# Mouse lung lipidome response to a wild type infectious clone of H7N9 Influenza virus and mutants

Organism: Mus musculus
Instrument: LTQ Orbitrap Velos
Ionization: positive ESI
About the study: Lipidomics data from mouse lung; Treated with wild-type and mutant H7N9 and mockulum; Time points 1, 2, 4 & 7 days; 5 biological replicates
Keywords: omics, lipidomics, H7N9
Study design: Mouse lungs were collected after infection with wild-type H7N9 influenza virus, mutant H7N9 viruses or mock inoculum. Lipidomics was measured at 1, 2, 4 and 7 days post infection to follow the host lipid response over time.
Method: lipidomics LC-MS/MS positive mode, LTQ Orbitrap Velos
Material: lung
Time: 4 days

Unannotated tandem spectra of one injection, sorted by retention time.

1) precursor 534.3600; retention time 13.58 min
>50%:
377.179, 433.241, 489.304
15-50%:
376.176, 432.238, 534.361
4-15%:
195.003, 375.173, 431.236, 488.302
<4%:
340.292, 474.871

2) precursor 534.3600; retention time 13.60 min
>50%:
489.302
15-50%:
433.213, 488.366
4-15%:
432.230
<4%:
516.248

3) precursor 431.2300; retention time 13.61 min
>50%:
98.984
15-50%:
208.953, 210.950, 375.172
4-15%:
319.109, 320.919, 343.018, 361.025
<4%:
149.045, 311.294, 318.922

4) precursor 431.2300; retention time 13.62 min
>50%:
375.178
15-50%:
320.923
4-15%:
318.915, 343.100
<4%:
208.950, 376.155, 413.269

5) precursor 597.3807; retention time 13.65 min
>50%:
552.331, 579.311
15-50%:
481.188, 537.521, 539.729, 541.164, 567.343, 580.318, 597.384
4-15%:
356.151, 480.106, 485.156, 509.367, 515.067, 516.358, 561.355, 565.382, 589.160

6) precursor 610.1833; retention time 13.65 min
>50%:
221.084, 285.009, 355.069
15-50%:
149.045, 239.094, 266.999, 281.051, 299.061, 344.976, 400.984, 418.995
4-15%:
147.066, 167.055, 225.042, 268.979, 326.967, 415.035
<4%:
425.329

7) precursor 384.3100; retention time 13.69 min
>50%:
339.227
15-50%:
103.094, 175.089, 227.061, 337.106, 366.197
4-15%:
321.265, 324.284, 326.184, 367.268
<4%:
157.099, 255.044, 272.177, 342.962

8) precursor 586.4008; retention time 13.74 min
>50%:
487.354, 568.490, 569.465
15-50%:
445.401, 505.433, 523.383, 541.348
4-15%:
195.148, 313.184, 335.166, 415.163, 463.277, 488.423, 525.378, 526.264, 527.206, 529.337, 540.710

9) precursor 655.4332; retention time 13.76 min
>50%:
599.228
15-50%:
545.386, 597.375
4-15%:
516.309, 543.270, 595.353, 596.392, 600.258, 607.222, 637.451, 638.521
<4%:
371.315, 470.344, 592.194, 610.212, 612.347, 619.234

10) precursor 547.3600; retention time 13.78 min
>50%:
530.365
15-50%:
362.354, 502.300, 529.285
4-15%:
442.322, 487.275, 488.414, 505.085
<4%:
361.329, 389.352, 415.072, 484.292, 501.355, 503.269, 531.141

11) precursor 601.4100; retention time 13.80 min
>50%:
516.306
15-50%:
545.293, 583.453, 584.398
4-15%:
265.165, 487.420, 488.356, 503.403, 517.614, 527.192, 538.276, 540.814, 541.531, 543.311, 556.630, 558.582, 565.565, 573.154

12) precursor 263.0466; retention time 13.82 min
>50%:
245.135
15-50%:
217.257, 263.043
4-15%:
163.140, 187.099, 203.185, 205.111, 220.977, 221.934, 246.144
<4%:
95.097, 137.143, 149.120, 183.089, 192.084, 193.170, 230.913, 235.252

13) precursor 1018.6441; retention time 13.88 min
>50%:
531.354, 532.391
15-50%:
734.182, 871.558, 878.537, 898.786, 931.646, 955.137
4-15%:
601.086, 635.709, 674.569, 718.049, 885.974, 913.606, 956.281, 959.553, 988.081, 1000.741

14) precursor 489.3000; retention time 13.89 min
>50%:
376.175, 377.178
15-50%:
320.113, 321.115
4-15%:
319.109, 375.170, 433.242
<4%:
432.240

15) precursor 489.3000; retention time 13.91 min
>50%:
433.240
15-50%:
432.299
4-15%:
376.187, 377.187, 434.019
<4%:
431.271

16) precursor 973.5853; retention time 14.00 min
>50%:
375.147, 431.190, 487.270
4-15%:
263.047, 319.035
<4%:
488.297, 917.517

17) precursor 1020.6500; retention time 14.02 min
>50%:
793.476, 1002.678
15-50%:
494.150, 510.461, 585.103, 587.550, 646.315, 694.290, 736.066, 782.628, 790.266, 924.699, 934.682, 943.339, 972.644, 976.466, 984.178, 1011.721

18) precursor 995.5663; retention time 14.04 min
>50%:
509.364
4-15%:
939.526
<4%:
940.371, 978.619

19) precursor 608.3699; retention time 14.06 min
>50%:
548.462, 590.420
15-50%:
262.308, 369.229, 472.339, 505.299, 510.409, 527.432, 533.512, 545.359, 549.254, 550.329, 563.425, 565.470, 578.297, 591.494
4-15%:
553.246, 561.685

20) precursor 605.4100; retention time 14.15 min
>50%:
547.388
15-50%:
546.384
<4%:
265.215, 587.438

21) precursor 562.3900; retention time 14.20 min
>50%:
517.350, 544.479
15-50%:
362.214, 457.342, 499.307, 506.329, 545.406
4-15%:
184.087, 256.935, 305.952, 311.331, 463.222, 465.128, 481.369, 486.723, 487.384, 504.405, 527.247

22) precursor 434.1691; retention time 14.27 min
>50%:
98.984, 223.063
15-50%:
149.045, 167.055, 281.050, 299.061, 333.138, 377.091
4-15%:
96.130, 102.056, 123.080, 132.826, 241.827, 244.994, 304.881, 340.119, 355.069, 389.199

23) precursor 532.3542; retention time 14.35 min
>50%:
375.173, 431.235
15-50%:
487.298
4-15%:
319.110, 532.355

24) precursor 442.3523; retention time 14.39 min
>50%:
239.146, 383.262, 397.211
15-50%:
144.968, 221.155, 245.248, 263.229, 271.143, 365.217, 379.271
4-15%:
122.985, 137.065, 151.017, 165.060, 270.166, 281.328, 424.276, 425.324

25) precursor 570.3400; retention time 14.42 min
>50%:
184.073
15-50%:
104.107, 105.110, 185.077, 186.077
4-15%:
509.203, 552.335, 570.345
<4%:
106.111, 125.000, 167.980

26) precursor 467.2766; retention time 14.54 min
>50%:
449.341
15-50%:
389.328, 422.425, 450.289
4-15%:
184.025, 240.102, 242.968, 404.285, 407.450, 409.181, 421.379, 423.435, 425.059, 426.350, 431.275, 435.204, 436.196, 459.286

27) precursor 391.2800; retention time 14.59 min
>50%:
148.950, 279.108
15-50%:
71.077, 113.080, 166.967, 261.118
4-15%:
335.099, 373.382
<4%:
149.823, 277.980, 279.847, 346.212

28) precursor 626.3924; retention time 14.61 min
>50%:
568.348
15-50%:
608.424
4-15%:
441.350, 563.358, 566.319, 567.279, 570.280, 581.497, 609.438
<4%:
521.319, 535.472, 542.558, 545.435, 565.233, 569.386, 578.188, 591.477

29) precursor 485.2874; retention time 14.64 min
>50%:
485.281
<4%:
100.111, 137.109, 167.918, 195.250, 220.104, 234.016, 242.833, 247.805, 256.162, 306.357, 323.814, 375.011

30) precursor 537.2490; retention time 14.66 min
>50%:
149.045, 281.051, 282.052, 299.062, 300.062, 416.037
15-50%:
150.044, 167.056, 184.073, 344.976, 345.976, 360.029, 415.036
4-15%:
221.084, 222.085, 223.063, 342.018, 359.029

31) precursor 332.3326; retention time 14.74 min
>50%:
119.029, 212.254
15-50%:
287.082, 314.159, 315.244
4-15%:
213.109, 214.222, 269.087, 272.154, 290.269, 296.016
<4%:
120.052, 169.162, 195.127, 248.160, 251.219, 254.163, 258.222

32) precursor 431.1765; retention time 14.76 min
>50%:
320.919, 335.182, 375.112
15-50%:
241.190, 271.163, 318.970, 343.016
4-15%:
208.926, 215.065, 242.996, 279.098, 353.274, 376.121, 412.992
<4%:
223.071, 237.055, 321.943, 386.316

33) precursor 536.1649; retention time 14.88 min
>50%:
149.045, 281.051, 299.062
15-50%:
184.073, 344.976, 415.036
4-15%:
147.066, 167.055, 221.084, 223.063, 225.043, 239.095, 326.965, 341.018, 359.028
<4%:
355.070

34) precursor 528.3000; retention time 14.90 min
>50%:
387.279
15-50%:
181.025, 385.272, 386.277
4-15%:
91.054, 93.070, 95.086, 105.071, 119.085, 124.999, 133.101, 163.016, 182.029, 356.286, 469.259
<4%:
120.089, 146.106, 159.116

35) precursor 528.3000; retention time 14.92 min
>50%:
510.285
15-50%:
387.252
4-15%:
385.253, 386.254, 508.290
<4%:
511.322

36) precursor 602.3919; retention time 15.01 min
>50%:
544.297
15-50%:
584.349
4-15%:
521.278, 539.413, 542.280, 543.251, 545.326, 557.496, 585.354
<4%:
472.232, 497.285, 503.215, 533.586, 546.283, 556.660, 567.348

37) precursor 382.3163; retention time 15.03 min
>50%:
103.015, 175.028
15-50%:
337.343, 364.275
4-15%:
347.301, 365.312
<4%:
103.981, 298.251, 319.234, 321.214, 322.215, 338.318, 346.348

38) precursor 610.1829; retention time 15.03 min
>50%:
355.070
15-50%:
149.045, 184.073, 221.084, 281.051, 285.010, 299.062
4-15%:
239.095, 266.999, 344.977, 400.985, 415.036, 418.996
<4%:
104.107, 115.123, 167.055, 425.327

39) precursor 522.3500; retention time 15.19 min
>50%:
184.073
15-50%:
104.107, 185.077, 186.078
4-15%:
105.110, 504.336, 522.347
<4%:
125.000

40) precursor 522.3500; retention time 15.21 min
>50%:
503.360, 504.347
15-50%:
184.034
4-15%:
184.991, 185.980, 502.461, 505.043

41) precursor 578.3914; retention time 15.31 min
>50%:
520.337
15-50%:
533.352, 560.311
4-15%:
184.042, 195.092, 265.197, 479.243, 497.196, 504.545, 515.487, 519.178, 535.251, 561.334, 569.279, 570.344
<4%:
123.065, 475.979, 542.466

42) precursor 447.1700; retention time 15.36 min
>50%:
335.166, 391.094
15-50%:
271.191, 279.108
4-15%:
141.075, 159.056, 176.985, 215.149, 223.090, 241.084, 258.973, 289.211, 431.074
<4%:
243.198, 334.098, 387.285, 392.129, 429.356

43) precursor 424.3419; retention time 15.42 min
>50%:
245.179, 263.218, 365.307, 379.226
15-50%:
161.087, 175.075, 179.111, 189.171, 241.156, 255.128, 269.122, 281.254, 283.195, 295.180, 309.248, 361.233, 406.275, 407.270

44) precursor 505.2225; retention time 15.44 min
>50%:
487.335
15-50%:
445.273, 488.326
4-15%:
362.350, 363.348, 364.333, 444.410, 446.384, 485.365, 486.557
<4%:
341.239, 442.379, 447.298, 460.469, 469.466, 489.201

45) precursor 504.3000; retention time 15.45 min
>50%:
444.259
15-50%:
104.107, 163.016, 445.221, 445.268
4-15%:
125.000, 181.026, 184.074, 363.280, 443.255

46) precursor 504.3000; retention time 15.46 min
>50%:
486.324
15-50%:
363.317, 487.333
4-15%:
361.275, 362.305, 443.256, 444.291, 445.317
<4%:
459.290, 484.336

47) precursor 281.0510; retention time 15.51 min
>50%:
263.178
15-50%:
221.062, 245.266
4-15%:
105.018, 123.053, 165.159, 207.129, 223.100, 235.237, 239.110, 240.029, 262.277
<4%:
121.018, 137.154, 205.116, 237.066, 253.239, 264.236

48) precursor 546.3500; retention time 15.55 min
>50%:
528.383, 529.403
15-50%:
485.225
4-15%:
184.011, 361.276, 486.281
<4%:
185.015, 186.040, 403.298, 441.307, 501.269, 530.396

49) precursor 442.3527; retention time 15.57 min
>50%:
397.264
15-50%:
271.118
4-15%:
145.062, 221.218, 239.183, 242.109, 263.287, 270.250, 316.194, 379.215, 383.278, 424.265, 425.359
<4%:
245.240, 281.253, 288.243, 396.363, 397.903

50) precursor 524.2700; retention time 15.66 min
>50%:
463.248, 481.255
15-50%:
506.310
4-15%:
339.334, 464.262, 482.233, 505.402
<4%:
401.335, 461.214, 479.325, 507.306

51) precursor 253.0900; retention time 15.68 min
>50%:
211.015, 235.172
15-50%:
193.130, 195.090
4-15%:
123.118, 147.066, 151.179, 153.081, 155.205, 169.137, 175.084, 179.112, 197.143, 207.164, 209.173, 217.186, 235.991
<4%:
141.133

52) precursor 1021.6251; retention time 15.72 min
>50%:
933.480, 985.685, 1003.652
15-50%:
546.487, 553.751, 556.223, 621.532, 736.371, 750.588, 831.287, 865.635, 924.295, 945.389, 960.717, 961.655, 975.667, 977.165, 979.629

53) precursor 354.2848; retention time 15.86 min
>50%:
103.048, 175.034
15-50%:
337.234
4-15%:
309.230, 336.381
<4%:
267.002, 295.137

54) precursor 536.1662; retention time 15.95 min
>50%:
149.045, 281.051, 299.062
15-50%:
184.073, 344.976, 359.029, 415.037
4-15%:
104.107, 147.065, 167.055, 221.084, 223.063, 225.043, 239.095, 326.966, 341.018
<4%:
355.068

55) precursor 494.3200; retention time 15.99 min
>50%:
476.291
15-50%:
184.001, 449.328
4-15%:
104.120
<4%:
431.327, 477.297

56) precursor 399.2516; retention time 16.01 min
>50%:
299.118
15-50%:
199.011, 255.119
4-15%:
128.957, 273.250, 296.211, 339.174, 381.213
<4%:
340.256, 354.191

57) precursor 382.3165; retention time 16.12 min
>50%:
103.020
15-50%:
175.038, 337.206, 364.287
4-15%:
365.347
<4%:
175.842, 282.972, 295.124, 319.030, 322.250, 323.360, 335.846, 341.017, 346.167, 347.307

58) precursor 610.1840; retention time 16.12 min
>50%:
355.070
15-50%:
149.045, 184.073, 221.084, 285.010, 299.062
4-15%:
239.095, 266.998, 281.051, 344.976, 400.985, 415.036, 418.995
<4%:
167.056, 425.326

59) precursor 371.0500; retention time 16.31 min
>50%:
259.107, 328.966
15-50%:
128.934, 147.034, 194.992, 241.082, 353.191, 355.056
4-15%:
268.223, 268.986, 294.974, 311.013, 325.230, 326.148, 330.037, 352.421, 354.239
<4%:
111.013

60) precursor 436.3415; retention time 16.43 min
>50%:
264.269
15-50%:
98.984, 100.112, 282.279
4-15%:
149.023, 362.247, 391.865
<4%:
224.999

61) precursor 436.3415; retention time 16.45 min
>50%:
391.200
15-50%:
307.224, 418.237
4-15%:
282.232, 373.212, 391.972, 419.206
<4%:
323.052, 324.903, 355.164

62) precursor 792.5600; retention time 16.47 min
>50%:
607.593
15-50%:
605.719, 606.667
4-15%:
651.745
<4%:
608.474, 774.459, 775.538

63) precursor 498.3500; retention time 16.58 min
>50%:
184.073
15-50%:
185.077, 186.078
4-15%:
104.107, 125.000

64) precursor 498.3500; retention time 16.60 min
>50%:
184.016, 480.358
15-50%:
184.994, 185.986
4-15%:
453.331, 478.415
<4%:
435.326, 479.411, 481.356

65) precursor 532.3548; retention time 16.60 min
>50%:
375.172, 431.234
15-50%:
487.297
4-15%:
319.109
<4%:
100.112

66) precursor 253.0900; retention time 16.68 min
>50%:
210.947, 235.129
15-50%:
194.985
4-15%:
151.047, 152.933, 155.170, 165.150, 168.998, 177.020, 193.029, 197.169, 207.253, 217.194, 236.295
<4%:
109.125, 123.164, 163.083, 175.144

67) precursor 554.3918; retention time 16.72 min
>50%:
496.359, 509.374
15-50%:
413.322, 491.464, 536.184, 537.511
4-15%:
284.219, 327.263, 473.444, 495.328, 536.866
<4%:
177.111, 229.201, 465.393, 490.427, 498.456, 519.346, 525.211

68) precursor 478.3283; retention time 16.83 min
>50%:
478.335
15-50%:
419.268, 460.269
4-15%:
337.223
<4%:
342.347, 348.285, 415.342, 420.225, 433.306, 461.275

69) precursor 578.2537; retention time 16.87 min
>50%:
321.990, 560.261
15-50%:
518.421
4-15%:
249.987, 268.053, 278.217, 294.087, 324.019, 449.172, 488.348, 501.331, 520.461, 533.357, 561.381
<4%:
448.397, 504.388, 532.436, 535.393

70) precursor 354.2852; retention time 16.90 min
>50%:
103.059, 175.041
15-50%:
337.220
4-15%:
309.173, 336.359
<4%:
267.088

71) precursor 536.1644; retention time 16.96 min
>50%:
149.045, 281.051, 299.062
15-50%:
344.976, 359.028, 415.036
4-15%:
147.066, 167.055, 221.084, 223.063, 225.043, 239.094, 326.965, 341.018
<4%:
184.073, 355.069

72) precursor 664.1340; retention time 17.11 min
>50%:
607.538, 646.452, 647.413
15-50%:
183.951, 479.407, 518.469, 552.525, 606.318, 608.414, 618.691, 619.401, 621.507, 645.522
4-15%:
519.266, 549.560, 583.495, 605.264, 629.665

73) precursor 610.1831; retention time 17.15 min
>50%:
355.070
15-50%:
149.045, 221.084, 281.051, 285.010, 299.062
4-15%:
184.073, 239.095, 266.999, 344.977, 400.985, 415.037, 418.996
<4%:
167.055, 225.043, 425.328

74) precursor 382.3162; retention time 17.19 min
>50%:
103.107, 175.081
15-50%:
337.173, 364.288
4-15%:
347.170, 365.288
<4%:
322.930, 340.215, 341.102
